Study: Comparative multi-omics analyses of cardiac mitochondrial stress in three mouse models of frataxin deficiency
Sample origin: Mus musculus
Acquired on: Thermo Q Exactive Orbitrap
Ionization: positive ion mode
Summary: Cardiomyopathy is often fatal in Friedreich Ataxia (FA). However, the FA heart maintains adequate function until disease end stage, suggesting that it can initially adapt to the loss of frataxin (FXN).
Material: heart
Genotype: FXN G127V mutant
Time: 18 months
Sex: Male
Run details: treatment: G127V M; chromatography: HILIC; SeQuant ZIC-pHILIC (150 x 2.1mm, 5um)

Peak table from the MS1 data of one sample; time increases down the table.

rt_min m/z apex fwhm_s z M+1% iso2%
6.75 127.061 2.8e4 40 - - -
6.75 146.980 2.7e4 15 - - -
6.75 393.297 2.6e4 18 - - -
6.75 174.113 2.5e4 14 - - -
6.75 105.074 2.3e4 12 - - -
6.78 210.050 2.6e5 13 - - -
6.78 289.103 1.8e5 13 1 18 -
6.78 144.081 1.7e5 15 - - -
6.78 286.036 1.2e5 14 - - -
6.78 286.086 1.1e5 13 - - -
6.78 277.077 8.8e4 12 - - -
6.78 255.091 8.5e4 12 - - -
6.78 134.129 6.2e4 11 - - -
6.78 391.094 5.6e4 9 - - -
6.78 98.058 5.6e4 10 - - -
6.78 168.077 4.5e4 86 - - -
6.78 316.223 3.8e4 6 - - -
6.78 181.020 3.7e4 32 - - -
6.78 208.133 3.6e4 34 - - -
6.78 373.322 3.3e4 27 - - -
6.78 375.057 3.0e4 12 - - -
6.78 222.066 2.5e4 6 - - -
6.80 118.065 1.8e5 13 - - -
6.80 304.223 1.6e5 13 - - -
6.80 264.054 1.4e5 14 - - -
6.80 305.081 9.3e4 14 - - -
6.80 185.092 8.3e4 14 - - -
6.80 103.054 6.5e4 12 - - -
6.80 193.155 6.5e4 9 - - -
6.80 164.092 6.0e4 10 - - -
6.80 124.076 5.1e4 88 - - -
6.80 297.007 4.6e4 27 - - -
6.80 220.118 4.6e4 15 - - -
6.80 240.065 4.5e4 18 - - -
6.80 179.054 4.3e4 26 - - -
6.80 131.049 4.2e4 12 - - -
6.80 179.126 4.1e4 15 - - -
6.80 226.073 2.8e4 15 - - -
6.80 344.984 2.5e4 10 - - -
6.82 207.113 1.9e5 15 - - -
6.82 327.063 1.4e5 14 - - -
6.82 149.060 9.1e4 19 - - -
6.82 190.086 7.1e4 14 - - -
6.82 270.059 6.4e4 9 - - -
6.82 304.008 5.8e4 19 - - -
6.82 209.052 5.6e4 15 - - -
6.82 330.037 4.9e4 11 - - -
6.82 410.139 4.9e4 9 - - -
6.82 183.024 4.1e4 49 - - -
6.82 428.048 3.8e4 12 - - -
6.84 368.039 8.0e4 13 - - -
6.84 352.062 6.1e4 13 - - -
6.84 182.026 5.0e4 33 - - -
6.84 297.991 4.8e4 30 - - -
6.84 245.060 4.2e4 10 - - -
6.84 254.996 3.3e4 24 - - -
6.84 197.136 3.2e4 9 - - -
6.84 444.025 3.2e4 5 - - -
6.86 118.123 2.5e5 20 - - -
6.86 311.085 1.3e5 14 - - -
6.86 379.994 6.9e4 32 - - -
6.86 149.023 6.3e4 43 - - -
6.86 364.017 6.1e4 24 - - -
6.86 158.013 4.6e4 21 - - -
6.88 128.954 1.5e5 31 - - -
6.88 759.221 7.1e4 24 - - -
6.88 263.031 6.5e4 13 - - -
6.88 223.008 6.4e4 14 - - -
6.88 166.097 5.8e4 4 - - -
6.88 96.064 5.5e4 56 - - -
6.90 279.191 3.3e5 8 - - -
6.90 102.091 1.6e5 5 - - -
6.90 247.004 1.3e5 26 - - -
6.90 122.096 1.1e5 37 - - -
6.90 213.098 9.0e4 64 - - -
6.90 179.995 7.2e4 29 - - -
6.92 204.147 2.0e5 18 - - -
6.92 444.270 1.2e5 13 - - -
6.92 204.190 6.7e4 10 - - -
6.92 123.040 2.8e4 78 - - -
6.94 204.046 2.6e5 11 - - -
6.94 204.101 2.2e5 15 - - -
6.94 204.198 2.0e5 9 - - -
6.94 204.832 1.4e5 16 - - -
6.94 207.081 1.1e5 19 - - -
6.94 835.451 9.2e4 6 - - -
6.96 271.097 2.2e5 14 - - -
6.96 632.336 2.0e5 9 - - -
6.96 100.112 2.0e5 15 - - -
6.96 302.091 1.6e5 11 - - -
6.96 208.057 1.2e5 13 - - -
6.96 384.094 9.3e4 11 - - -
6.96 368.116 8.0e4 11 - - -
6.96 146.053 4.4e4 15 - - -
6.99 173.128 2.8e5 14 - - -
6.99 327.140 2.5e5 16 - - -
6.99 242.079 2.0e5 15 - - -
6.99 418.223 1.4e5 5 - - -
7.01 293.079 2.6e5 13 - - -
7.01 199.039 2.5e5 156 - - -
7.01 277.101 2.1e5 13 - - -
7.01 102.091 2.0e5 11 - - -
7.01 116.107 1.2e5 8 - - -
7.01 162.112 4.7e4 9 - - -
7.03 255.119 3.3e5 14 - - -
7.03 429.221 2.0e5 11 1 44 -
7.03 308.108 1.5e5 6 - - -
7.03 286.113 1.3e5 14 - - -
7.03 318.077 1.2e5 9 - - -
7.03 176.066 1.0e5 11 - - -
7.03 119.060 2.5e4 13 - - -
7.05 118.081 1.3e5 5 - - -
7.05 184.064 1.2e5 18 - - -
7.05 193.155 1.2e5 13 - - -
7.07 343.184 1.3e5 8 - - -
7.07 342.170 8.9e4 6 - - -
7.07 197.136 7.6e4 18 - - -
7.11 178.123 2.4e5 46 - - -
7.11 186.185 8.7e4 10 - - -
7.11 168.123 7.5e4 36 - - -
7.11 213.160 7.4e4 25 - - -
7.11 394.063 6.3e4 15 - - -
7.11 193.002 5.6e4 6 - - -
7.13 303.192 1.9e5 11 - - -
7.13 118.094 1.3e5 13 - - -
7.13 152.107 1.2e5 28 - - -
7.13 207.081 1.0e5 9 - - -
7.13 536.166 5.6e4 61 - - -
7.15 118.080 2.1e5 14 - - -
7.15 133.134 1.5e5 14 - - -
7.15 118.052 9.5e4 10 - - -
7.15 250.213 7.4e4 5 - - -
7.15 532.162 5.9e4 13 - - -
7.15 200.077 2.9e4 10 - - -
7.17 367.056 1.0e5 18 - - -
7.17 241.103 9.8e4 6 - - -
7.17 159.028 6.4e4 14 - - -
7.17 531.062 5.3e4 10 - - -
7.17 102.034 4.6e4 14 - - -
7.19 156.042 3.2e5 15 - - -
7.19 264.082 1.2e5 15 - - -
7.19 364.245 1.1e5 14 - - -
7.19 181.095 8.5e4 9 - - -
7.19 137.050 8.4e4 13 - - -
7.19 216.054 8.2e4 9 - - -
7.19 340.068 7.9e4 14 - - -
7.19 177.137 6.7e4 7 - - -
7.19 161.071 6.3e4 5 - - -
7.19 427.077 6.3e4 15 - - -
7.19 169.097 5.9e4 7 - - -
7.19 273.121 5.4e4 11 - - -
7.19 160.062 5.3e4 18 - - -
7.19 351.078 5.2e4 13 - - -
7.19 118.398 3.9e4 13 - - -
7.19 137.059 3.8e4 8 - - -
7.22 408.149 2.9e5 10 1 18 -
7.22 299.091 2.2e5 13 - - -
7.22 178.072 2.2e5 15 - - -
7.22 392.105 2.1e5 18 1 26 -
7.22 218.139 2.0e5 15 - - -
7.22 449.059 1.7e5 19 1 14 -
7.22 581.132 6.6e4 11 - - -
7.22 229.165 6.2e4 9 - - -
7.22 288.192 5.2e4 9 - - -
7.22 430.064 5.0e4 6 - - -
7.22 302.109 4.9e4 10 - - -
7.24 313.052 2.4e5 21 - - -
7.24 138.043 2.3e5 14 - - -
7.24 202.108 1.6e5 13 - - -
7.24 635.136 1.1e5 10 - - -
7.24 526.146 1.1e5 10 - - -
7.24 283.114 1.1e5 11 - - -
7.24 433.082 9.7e4 19 - - -
7.24 324.090 8.4e4 11 - - -
7.24 181.064 7.3e4 11 - - -
7.24 270.085 6.6e4 10 - - -
7.24 376.047 6.4e4 9 - - -
7.24 155.118 5.2e4 92 - - -
7.24 657.118 4.9e4 6 - - -
7.24 333.109 4.8e4 11 - - -
7.24 327.008 4.0e4 13 - - -
7.24 314.145 3.9e4 10 - - -
7.24 373.322 3.7e4 82 - - -
7.24 471.040 3.5e4 8 - - -
7.26 118.092 3.4e5 15 - - -
7.26 346.234 1.9e5 15 - - -
7.26 311.127 1.5e5 13 - - -
7.26 150.055 7.4e4 43 - - -
7.26 184.097 7.1e4 14 - - -
7.26 510.167 6.2e4 9 - - -
7.26 123.079 5.2e4 20 - - -
7.26 619.158 5.2e4 9 - - -
7.26 108.081 5.0e4 49 - - -
7.26 190.050 4.6e4 18 - - -
7.26 358.233 4.5e4 10 - - -
7.26 122.060 4.1e4 9 - - -
7.26 198.168 4.0e4 64 - - -
7.28 365.228 2.2e5 10 1 20 -
7.28 177.136 5.0e4 5 - - -
7.28 292.067 4.5e4 14 - - -
7.28 348.070 3.4e4 10 - - -
7.30 332.164 1.5e5 22 - - -
7.30 171.138 5.4e4 18 - - -
7.30 259.190 3.9e4 59 - - -
7.30 686.201 3.8e4 10 - - -
7.30 216.143 3.6e4 15 - - -
7.30 354.078 3.4e4 11 - - -
7.30 255.091 3.2e4 24 - - -
7.32 136.076 1.7e5 29 - - -
7.32 147.055 4.1e4 96 - - -
7.32 189.066 3.8e4 10 - - -
7.32 390.162 3.6e4 11 - - -
7.32 211.058 3.5e4 10 - - -
7.32 203.103 3.3e4 15 - - -
7.32 314.055 3.1e4 16 - - -
7.32 434.084 2.6e4 13 - - -
7.34 189.076 7.3e4 13 - - -
7.34 178.134 6.9e4 32 - - -
7.34 349.028 3.9e4 18 - - -
7.34 177.066 3.8e4 96 - - -
7.34 164.082 3.5e4 20 - - -
7.34 144.138 3.2e4 88 - - -
7.34 218.154 3.0e4 32 - - -
7.36 277.101 1.2e5 13 - - -
7.36 176.066 4.9e4 10 - - -
7.36 330.139 4.8e4 11 - - -
7.36 294.228 4.3e4 81 - - -
7.36 166.107 3.4e4 9 - - -
7.38 249.147 2.6e5 13 - - -
7.38 255.118 1.5e5 13 - - -
7.38 155.054 1.3e5 14 - - -
7.38 339.018 1.3e5 57 - - -
7.38 85.028 1.1e5 16 - - -
7.38 346.117 5.3e4 10 - - -
7.38 132.107 4.3e4 8 - - -
7.38 132.097 4.2e4 13 - - -
7.38 161.092 3.4e4 24 - - -
7.38 832.240 3.3e4 60 1 83 -
7.38 152.057 3.2e4 6 - - -
7.38 504.155 3.2e4 6 - - -
7.38 309.042 3.1e4 6 - - -
7.38 134.106 2.6e4 8 - - -
7.38 286.105 2.4e4 8 - - -
7.38 333.167 2.3e4 11 - - -
7.40 248.167 1.7e5 13 - - -
7.40 271.096 1.1e5 11 - - -
7.40 167.055 6.5e4 11 - - -
7.40 334.055 5.5e4 13 - - -
7.40 318.078 5.2e4 10 - - -
7.40 172.170 4.8e4 77 - - -
7.40 394.063 4.0e4 9 - - -
7.40 159.100 3.9e4 91 - - -
7.40 236.074 3.6e4 8 - - -
7.40 206.992 3.4e4 27 - - -
7.40 165.066 3.3e4 60 - - -
7.40 98.060 3.2e4 37 - - -
7.40 430.157 3.2e4 12 - - -
7.40 114.070 3.1e4 22 - - -
7.40 147.113 3.1e4 77 - - -
7.40 685.203 3.0e4 64 - - -
7.40 196.035 2.9e4 50 - - -
7.40 263.136 2.5e4 21 - - -
7.43 293.078 9.4e4 19 - - -
7.43 207.081 9.0e4 8 - - -
7.43 127.050 6.9e4 98 - - -
7.43 87.100 3.8e4 15 - - -
7.43 128.046 3.2e4 77 - - -
7.43 193.002 2.9e4 59 - - -
7.45 80.948 2.6e4 18 - - -
7.47 379.994 7.2e4 25 - - -
7.47 297.991 7.0e4 39 - - -
7.47 162.076 5.9e4 17 - - -
7.47 307.063 4.7e4 35 - - -
7.47 212.104 3.7e4 10 - - -
7.47 420.970 3.7e4 17 - - -
7.47 126.091 3.0e4 88 - - -
7.49 212.128 1.5e5 22 - - -
7.49 304.008 5.8e4 24 - - -
7.49 197.009 5.5e4 28 - - -
7.49 263.031 5.4e4 22 - - -
7.49 212.986 2.8e4 18 - - -
7.49 283.009 2.8e4 16 - - -
7.49 142.061 2.7e4 18 - - -
7.49 96.056 2.6e4 9 - - -
7.49 211.097 2.4e4 88 - - -
7.49 179.082 2.4e4 8 - - -
7.51 186.995 4.8e4 34 - - -
7.51 229.170 4.5e4 12 - - -
7.51 225.196 4.4e4 82 - - -
7.51 164.107 3.9e4 39 - - -
7.51 340.997 3.9e4 37 - - -
7.51 182.081 3.5e4 61 - - -
7.51 153.139 3.4e4 70 - - -
7.51 265.053 3.0e4 34 - - -
7.51 101.107 2.6e4 60 - - -
7.51 156.066 2.6e4 28 - - -
7.51 202.144 2.5e4 17 - - -
7.51 286.943 2.5e4 16 - - -
7.53 247.004 1.8e5 23 - - -
7.53 128.954 1.6e5 27 - - -
7.53 146.019 8.9e4 49 - - -
7.53 364.017 8.4e4 22 - - -
7.53 165.114 6.1e4 82 - - -
7.53 288.032 4.1e4 17 - - -
7.53 344.984 4.0e4 21 - - -
7.53 337.983 3.8e4 19 - - -
7.53 197.960 3.7e4 21 - - -
7.53 200.997 3.5e4 57 - - -
7.53 222.044 3.2e4 72 - - -
7.53 200.034 3.1e4 75 - - -
7.53 182.093 3.1e4 50 - - -
7.53 346.951 2.7e4 15 - - -
7.53 255.980 2.6e4 18 - - -
7.53 136.048 2.3e4 10 - - -
7.56 171.076 1.5e5 17 - - -
7.56 174.113 8.4e4 18 - - -
7.56 322.006 5.8e4 22 - - -
7.56 254.996 4.9e4 30 - - -
7.56 338.967 4.8e4 19 - - -
7.56 404.993 4.5e4 14 - - -
7.56 178.086 4.5e4 19 - - -
7.56 211.996 4.2e4 12 - - -
7.56 223.042 4.2e4 27 - - -
7.56 155.045 2.5e4 53 - - -
7.56 125.025 2.3e4 34 - - -
7.56 322.990 2.3e4 14 - - -
7.58 151.087 7.5e4 60 - - -
7.58 297.007 6.7e4 45 - - -
7.58 220.971 4.3e4 19 - - -
7.58 157.108 2.9e4 46 - - -
7.58 302.974 2.9e4 19 - - -
7.58 243.065 2.5e4 17 - - -
7.60 239.019 1.2e5 36 - - -
7.60 137.059 4.3e4 61 - - -
7.60 217.097 2.7e4 19 - - -
7.60 178.050 2.7e4 36 - - -
7.62 83.058 3.3e4 53 - - -
7.62 282.013 2.8e4 14 - - -
7.62 207.028 2.8e4 16 - - -
7.62 221.021 2.7e4 31 - - -
7.64 198.011 3.5e4 51 - - -
7.64 140.071 3.1e4 46 - - -
7.64 176.071 2.5e4 68 - - -
7.66 162.113 2.5e5 16 - - -
7.66 117.114 2.9e4 48 - - -
7.66 424.064 2.7e4 15 - - -
7.66 203.126 2.6e4 30 - - -
7.66 275.160 2.4e4 12 - - -
7.66 141.102 2.2e4 18 - - -
7.69 266.031 1.3e5 14 - - -
7.69 250.054 1.2e5 14 - - -
7.69 307.008 7.8e4 14 - - -
7.69 102.034 5.2e4 10 - - -
7.69 291.030 5.2e4 13 - - -
7.69 181.021 4.4e4 17 - - -
7.69 367.016 4.1e4 16 - - -
7.69 420.332 3.6e4 85 - - -
7.69 342.017 3.1e4 10 - - -
7.69 252.051 2.6e4 5 - - -
7.69 382.994 2.6e4 12 - - -
7.69 184.057 2.6e4 21 - - -
7.69 290.134 2.5e4 8 - - -
7.69 170.097 2.3e4 23 - - -
7.69 186.034 2.2e4 23 - - -
7.71 303.065 9.1e4 15 - - -
7.71 342.061 7.8e4 15 - - -
7.71 383.087 4.4e4 17 - - -
7.71 326.040 4.0e4 13 - - -
7.71 309.069 3.5e4 14 - - -
7.71 247.067 3.5e4 13 - - -
7.71 284.029 3.3e4 10 - - -
7.71 160.037 3.3e4 17 - - -
7.71 325.047 2.9e4 13 - - -
7.71 94.045 2.8e4 30 - - -
7.71 130.061 2.5e4 25 - - -
7.71 328.114 2.3e4 9 - - -
7.71 244.049 2.2e4 8 - - -
7.73 248.170 1.2e5 79 - - -
7.73 196.108 1.1e5 19 - - -
7.73 172.119 5.6e4 57 - - -
7.73 227.139 5.3e4 39 - - -
7.73 149.019 5.1e4 13 - - -
7.73 228.072 2.8e4 14 - - -
7.73 170.060 2.6e4 13 - - -
7.73 180.079 2.6e4 8 - - -
7.73 241.167 2.5e4 18 - - -
7.75 194.102 2.0e5 13 - - -
7.75 326.083 6.6e4 15 - - -
7.75 222.066 2.4e4 19 - - -
7.77 302.146 2.3e5 13 - - -
7.77 146.060 1.3e5 17 - - -
7.77 176.092 1.2e5 19 - - -
7.77 138.091 1.2e5 29 - - -
7.77 144.081 8.3e4 15 - - -
7.77 249.061 6.7e4 14 - - -
7.77 118.065 5.5e4 19 - - -
7.77 287.087 5.4e4 15 - - -
7.77 180.102 3.9e4 54 - - -
7.77 150.052 3.8e4 12 - - -
7.77 114.071 3.2e4 17 - - -
